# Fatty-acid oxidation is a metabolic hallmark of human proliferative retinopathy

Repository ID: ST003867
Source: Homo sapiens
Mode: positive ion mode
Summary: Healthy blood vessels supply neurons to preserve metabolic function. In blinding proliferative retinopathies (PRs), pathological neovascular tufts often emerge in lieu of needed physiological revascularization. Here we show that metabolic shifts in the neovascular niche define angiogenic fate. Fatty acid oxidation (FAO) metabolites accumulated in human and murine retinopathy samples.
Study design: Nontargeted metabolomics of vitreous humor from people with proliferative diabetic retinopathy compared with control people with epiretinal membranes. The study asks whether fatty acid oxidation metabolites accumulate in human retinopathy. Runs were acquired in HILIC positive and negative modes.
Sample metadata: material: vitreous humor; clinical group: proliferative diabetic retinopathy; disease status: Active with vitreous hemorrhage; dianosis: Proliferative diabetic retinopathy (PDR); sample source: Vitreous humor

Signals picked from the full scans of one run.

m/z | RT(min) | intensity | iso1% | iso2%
187.058 | 4.99 | 2.1e5 | - | -
100.039 | 4.99 | 1.6e5 | - | -
247.079 | 4.99 | 1.3e5 | - | -
185.092 | 5.00 | 6.4e5 | 11 | -
449.149 | 5.00 | 3.0e5 | 21 | -
466.175 | 5.00 | 1.2e5 | - | -
184.058 | 5.01 | 9.2e5 | - | -
217.107 | 5.01 | 6.8e5 | - | -
162.076 | 5.02 | 8.1e5 | 7 | -
137.027 | 5.02 | 1.9e5 | - | -
119.016 | 5.02 | 1.6e5 | - | -
76.039 | 5.02 | 1.3e5 | - | -
213.123 | 5.03 | 2.3e5 | - | -
214.096 | 5.03 | 1.3e5 | - | -
159.030 | 5.04 | 4.2e5 | - | -
136.039 | 5.05 | 1.8e6 | - | -
335.067 | 5.05 | 1.7e6 | 15 | 5
358.143 | 5.05 | 5.2e5 | 16 | -
128.107 | 5.05 | 3.4e5 | 9 | -
192.105 | 5.06 | 2.4e5 | 18 | -
154.063 | 5.06 | 1.4e5 | - | -
132.044 | 5.07 | 1.4e5 | - | -
159.030 | 5.07 | 4.5e5 | - | -
348.069 | 5.07 | 1.2e5 | - | -
77.038 | 5.08 | 1.2e5 | - | -
140.107 | 5.09 | 1.8e6 | - | -
214.084 | 5.09 | 2.9e5 | - | -
114.091 | 5.10 | 8.9e5 | - | -
116.070 | 5.10 | 7.2e5 | - | -
153.281 | 5.10 | 1.5e5 | - | -
177.066 | 5.11 | 1.3e6 | 9 | -
191.022 | 5.11 | 2.7e5 | - | -
108.044 | 5.13 | 1.6e5 | - | -
193.097 | 5.14 | 6.6e5 | 10 | -
451.164 | 5.14 | 3.5e5 | 18 | -
320.096 | 5.14 | 2.6e5 | - | -
140.070 | 5.14 | 1.5e5 | - | -
183.113 | 5.15 | 5.9e5 | 10 | -
98.060 | 5.15 | 1.2e5 | - | -
195.076 | 5.15 | 1.2e5 | - | -
273.048 | 5.16 | 2.2e5 | - | -
217.118 | 5.16 | 1.4e5 | - | -
257.074 | 5.17 | 1.8e6 | 8 | -
298.114 | 5.17 | 1.8e5 | - | -
166.072 | 5.17 | 1.7e5 | - | -
234.085 | 5.17 | 1.6e5 | - | -
109.032 | 5.19 | 6.6e5 | - | -
159.030 | 5.19 | 4.4e5 | - | -
189.073 | 5.19 | 3.2e5 | - | -
263.074 | 5.20 | 1.5e6 | - | -
233.063 | 5.20 | 8.9e5 | 8 | -
265.118 | 5.20 | 6.9e5 | - | -
198.058 | 5.20 | 6.3e5 | 11 | 4
419.148 | 5.20 | 3.9e5 | 20 | -
261.094 | 5.20 | 3.4e5 | 11 | -
396.072 | 5.20 | 2.5e5 | 15 | -
137.046 | 5.20 | 2.2e5 | - | -
391.117 | 5.20 | 1.7e5 | 20 | -
151.061 | 5.20 | 1.2e5 | - | -
114.066 | 5.20 | 1.2e5 | - | -
227.175 | 5.20 | 1.2e5 | - | -
247.079 | 5.20 | 2.0e5 | - | -
352.232 | 5.20 | 1.3e5 | - | -
215.063 | 5.21 | 1.1e6 | 6 | -
146.980 | 5.22 | 1.4e6 | - | -
177.102 | 5.23 | 1.6e6 | 9 | -
80.948 | 5.23 | 1.3e5 | - | -
193.082 | 5.24 | 1.5e5 | - | -
217.107 | 5.25 | 7.0e5 | - | -
271.092 | 5.26 | 1.7e6 | 10 | -
250.178 | 5.27 | 1.2e5 | - | -
293.074 | 5.27 | 7.8e5 | 11 | -
141.959 | 5.27 | 5.0e5 | - | -
139.050 | 5.27 | 4.1e5 | 8 | -
187.144 | 5.27 | 1.9e5 | - | -
280.075 | 5.27 | 1.3e5 | - | -
283.175 | 5.28 | 6.0e5 | 13 | -
190.050 | 5.29 | 3.2e5 | - | -
451.164 | 5.30 | 6.3e5 | 19 | -
300.202 | 5.30 | 3.7e5 | 14 | -
166.072 | 5.31 | 5.9e5 | - | -
188.054 | 5.31 | 2.2e5 | - | -
279.095 | 5.31 | 2.1e5 | 11 | -
98.512 | 5.33 | 1.2e6 | - | -
159.969 | 5.33 | 3.5e5 | - | -
174.953 | 5.33 | 2.4e5 | - | -
186.981 | 5.33 | 1.4e5 | - | -
125.071 | 5.33 | 1.3e5 | - | -
110.020 | 5.34 | 1.5e6 | - | -
364.121 | 5.34 | 4.2e5 | - | -
162.076 | 5.34 | 1.4e5 | - | -
111.020 | 5.34 | 1.2e5 | - | -
270.095 | 5.34 | 1.2e5 | - | -
221.064 | 5.34 | 1.1e6 | 8 | 4
178.089 | 5.34 | 1.0e6 | 7 | -
265.118 | 5.34 | 4.9e5 | - | -
172.956 | 5.35 | 6.3e5 | - | -
113.964 | 5.35 | 4.2e5 | - | -
154.990 | 5.35 | 2.3e5 | - | -
131.930 | 5.35 | 1.4e5 | - | -
